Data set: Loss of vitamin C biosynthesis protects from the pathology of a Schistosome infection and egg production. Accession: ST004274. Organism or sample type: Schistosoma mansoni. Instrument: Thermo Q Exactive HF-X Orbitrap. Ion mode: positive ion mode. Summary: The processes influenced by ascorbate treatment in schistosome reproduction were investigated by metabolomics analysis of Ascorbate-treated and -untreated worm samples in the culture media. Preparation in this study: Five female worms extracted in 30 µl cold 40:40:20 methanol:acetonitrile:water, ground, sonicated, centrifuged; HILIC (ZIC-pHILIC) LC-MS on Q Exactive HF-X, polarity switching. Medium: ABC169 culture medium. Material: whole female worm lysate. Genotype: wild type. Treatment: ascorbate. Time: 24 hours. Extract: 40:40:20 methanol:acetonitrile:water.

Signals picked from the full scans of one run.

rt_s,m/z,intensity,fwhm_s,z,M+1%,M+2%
283,132.987,4.0e5,7,-,-,-
283,811.602,3.1e5,8,-,-,-
283,144.927,3.0e5,15,-,-,-
283,806.566,2.5e5,13,-,-,-
283,80.049,2.2e5,11,-,-,-
283,126.055,2.2e5,5,-,-,-
283,94.045,2.1e5,16,-,-,-
283,313.320,2.0e5,7,-,-,-
283,148.961,1.5e5,10,-,-,-
283,77.867,1.4e5,10,-,-,-
283,77.878,1.4e5,15,-,-,-
284,170.128,9.8e5,9,-,-,-
284,79.990,7.2e5,13,-,-,-
284,105.042,6.7e5,6,-,-,-
284,117.749,5.9e5,10,-,-,-
284,247.166,2.7e5,10,-,-,-
284,111.091,2.4e5,13,-,-,-
284,114.055,1.0e5,16,-,-,-
286,269.160,5.7e5,9,-,-,-
286,156.044,3.1e5,6,-,-,-
286,171.112,2.8e5,17,-,-,-
286,128.953,2.4e5,11,-,-,-
286,223.063,2.3e5,9,-,-,-
287,786.598,2.9e5,10,-,-,-
289,260.159,3.0e5,16,-,-,-
290,84.044,3.7e5,13,-,-,-
290,149.023,2.7e5,46,-,-,-
291,199.000,2.5e5,8,-,-,-
291,87.100,2.5e5,9,-,-,-
291,183.061,2.2e5,7,-,-,-
292,118.079,1.9e6,6,-,-,-
292,104.992,7.8e5,23,-,-,-
292,105.042,7.3e5,11,-,-,-
292,189.123,6.2e5,8,-,-,-
292,241.154,4.2e5,16,-,-,-
292,119.152,3.8e5,13,-,-,-
292,102.055,3.2e5,14,-,-,-
294,210.049,3.8e5,8,-,-,-
294,240.108,2.6e5,11,-,-,-
294,77.810,1.6e5,16,-,-,-
295,166.125,5.2e5,9,-,-,-
299,372.242,1.5e6,11,-,-,-
299,104.107,7.3e5,19,-,-,-
299,234.076,4.6e5,19,-,-,-
299,246.144,3.7e5,11,-,-,-
299,84.081,3.4e5,7,-,-,-
299,275.118,3.3e5,13,-,-,-
299,177.134,2.8e5,11,-,-,-
300,158.040,1.5e6,16,-,-,-
300,91.054,6.9e5,14,-,-,-
300,144.080,5.7e5,9,-,-,-
300,206.991,5.5e5,11,-,-,-
300,120.056,5.4e5,9,-,-,-
300,156.006,3.4e5,10,-,-,-
302,117.749,1.6e6,6,-,-,-
302,208.990,5.8e5,10,-,-,-
302,104.057,3.7e5,10,-,-,-
305,123.055,1.3e6,17,-,-,-
305,277.061,2.7e5,14,-,-,-
306,445.119,7.8e5,3,-,-,-
307,136.061,1.3e6,26,-,-,-
308,220.117,1.5e6,6,-,-,-
308,131.117,8.4e5,14,-,-,-
308,235.231,6.2e5,15,-,-,-
310,204.994,1.3e6,37,-,-,-
310,305.123,9.3e5,8,-,-,-
311,195.599,9.6e5,11,-,-,-
311,222.054,8.3e5,13,-,-,-
311,77.810,5.3e5,20,-,-,-
311,206.077,5.0e5,23,-,-,-
314,132.074,8.7e5,18,-,-,-
315,374.225,7.2e5,8,-,-,-
315,353.246,5.3e5,8,-,-,-
316,257.080,7.3e5,11,-,-,-
317,275.118,1.3e6,11,-,-,-
317,102.055,8.7e5,16,-,-,-
317,462.145,6.7e5,8,-,-,-
318,117.034,1.2e6,23,-,-,-
319,237.169,9.4e5,18,-,-,-
322,117.734,9.3e5,11,-,-,-
322,300.472,8.3e5,9,-,-,-
322,77.867,8.2e5,24,-,-,-
323,235.232,1.8e6,14,-,-,-
323,235.098,1.6e6,16,-,-,-
323,236.162,1.5e6,12,-,-,-
323,235.144,4.4e5,10,-,-,-
324,77.878,6.2e5,25,-,-,-
325,300.469,9.1e5,27,-,-,-
325,77.822,7.7e5,28,-,-,-
325,77.810,5.4e5,10,-,-,-
326,225.416,1.9e6,10,-,-,-
326,269.087,1.1e6,17,-,-,-
326,371.100,7.0e5,9,-,-,-
327,102.055,7.7e5,12,-,-,-
327,258.021,5.4e5,9,-,-,-
328,152.054,8.7e5,18,-,-,-
328,462.145,7.3e5,7,-,-,-
328,206.991,7.3e5,12,-,-,-
330,227.036,1.0e6,5,-,-,-
330,156.933,8.9e5,11,-,-,-
330,379.057,7.2e5,8,-,-,-
331,104.053,1.2e6,14,-,-,-
331,274.902,1.1e6,6,-,-,-
331,138.054,1.0e6,8,-,-,-
331,201.017,7.2e5,8,-,-,-
331,201.052,5.3e5,7,-,-,-
332,309.126,1.6e6,7,-,-,-
332,370.200,1.4e6,9,-,-,-
332,299.043,1.2e6,12,-,-,-
332,283.069,1.1e6,11,-,-,-
332,268.103,6.8e5,23,-,-,-
332,160.042,5.1e5,9,-,-,-
333,362.085,6.4e5,7,-,-,-
334,541.113,9.7e5,9,-,-,-
334,302.101,7.1e5,7,-,-,-
335,753.249,6.9e5,6,-,-,-
335,206.077,3.4e5,8,-,-,-
336,239.123,1.6e6,15,-,-,-
336,279.058,1.3e6,6,-,-,-
336,499.173,1.2e6,12,-,-,-
336,114.091,4.8e5,6,-,-,-
337,539.117,1.4e6,10,-,-,-
337,318.079,9.5e5,8,-,-,-
337,166.051,5.7e5,8,-,-,-
337,140.002,3.6e5,7,-,-,-
339,515.148,4.9e5,7,-,-,-
340,263.083,1.2e6,10,-,-,-
340,225.419,1.1e6,14,-,-,-
340,240.126,4.8e5,9,-,-,-
340,500.175,4.3e5,10,-,-,-
340,247.091,4.1e5,11,-,-,-
340,533.123,4.0e5,9,-,-,-
341,388.156,1.9e6,16,-,-,-
341,221.095,1.7e6,10,-,-,-
341,753.257,1.6e6,6,1,38,-
341,130.050,1.1e6,18,-,-,-
341,152.037,1.1e6,17,-,-,-
341,237.090,1.0e6,10,-,-,-
341,445.119,8.2e5,11,-,-,-
341,119.299,7.8e5,8,-,-,-
341,242.099,6.1e5,6,-,-,-
341,991.357,5.1e5,9,-,-,-
341,238.092,4.4e5,15,-,-,-
341,77.845,3.0e5,14,-,-,-
342,239.133,1.8e6,11,-,-,-
342,238.135,1.6e6,9,-,-,-
342,302.113,1.5e6,17,-,-,-
342,240.082,1.4e6,9,-,-,-
342,503.199,8.9e5,7,-,-,-
342,242.185,7.9e5,9,-,-,-
342,236.084,6.9e5,10,-,-,-
342,99.092,6.6e5,6,-,-,-
342,482.226,5.2e5,7,-,-,-
342,195.079,4.2e5,6,-,-,-
343,207.097,6.9e5,9,-,-,-
343,177.086,5.0e5,7,-,-,-
343,113.107,4.9e5,11,-,-,-
344,244.128,1.1e6,6,-,-,-
344,227.113,6.6e5,8,-,-,-
344,248.123,4.9e5,5,-,-,-
345,443.195,1.2e6,19,-,-,-
345,206.100,7.7e5,27,-,-,-
345,84.044,7.2e5,23,-,-,-
345,99.055,5.2e5,5,-,-,-
345,739.280,4.7e5,5,-,-,-
345,118.076,4.3e5,6,-,-,-
345,499.241,3.9e5,8,-,-,-
345,167.089,2.3e5,12,-,-,-
346,127.050,1.9e6,7,-,-,-
346,261.144,5.6e5,10,-,-,-
346,118.065,5.2e5,7,-,-,-
346,834.598,4.2e5,10,1,43,-
346,144.080,2.5e5,11,-,-,-
348,810.599,8.7e5,23,-,-,-
348,360.179,8.7e5,9,-,-,-
348,472.174,3.5e5,7,-,-,-
348,247.128,3.2e5,20,-,-,-
348,133.105,3.2e5,6,-,-,-
349,95.060,1.6e6,27,-,-,-
349,210.123,7.0e5,10,-,-,-
349,521.167,5.7e5,7,-,-,-
349,229.118,2.9e5,10,-,-,-
349,384.215,2.2e5,7,-,-,-
349,455.179,1.6e5,6,-,-,-
350,204.086,1.2e6,7,-,-,-
350,171.112,1.1e6,25,-,-,-
350,270.147,4.7e5,9,-,-,-
350,234.108,4.3e5,11,-,-,-
350,342.168,2.7e5,5,-,-,-
350,837.617,2.0e5,7,-,-,-
351,782.567,1.2e6,16,1,41,-
351,213.123,1.1e6,12,-,-,-
351,760.582,7.9e5,19,1,52,-
351,170.092,5.2e5,9,-,-,-
351,153.053,4.6e5,6,-,-,-
351,808.583,4.6e5,8,-,-,-
351,222.097,4.1e5,9,-,-,-
351,144.065,3.4e5,10,-,-,-
351,118.065,3.3e5,6,-,-,-
351,186.076,3.3e5,7,-,-,-
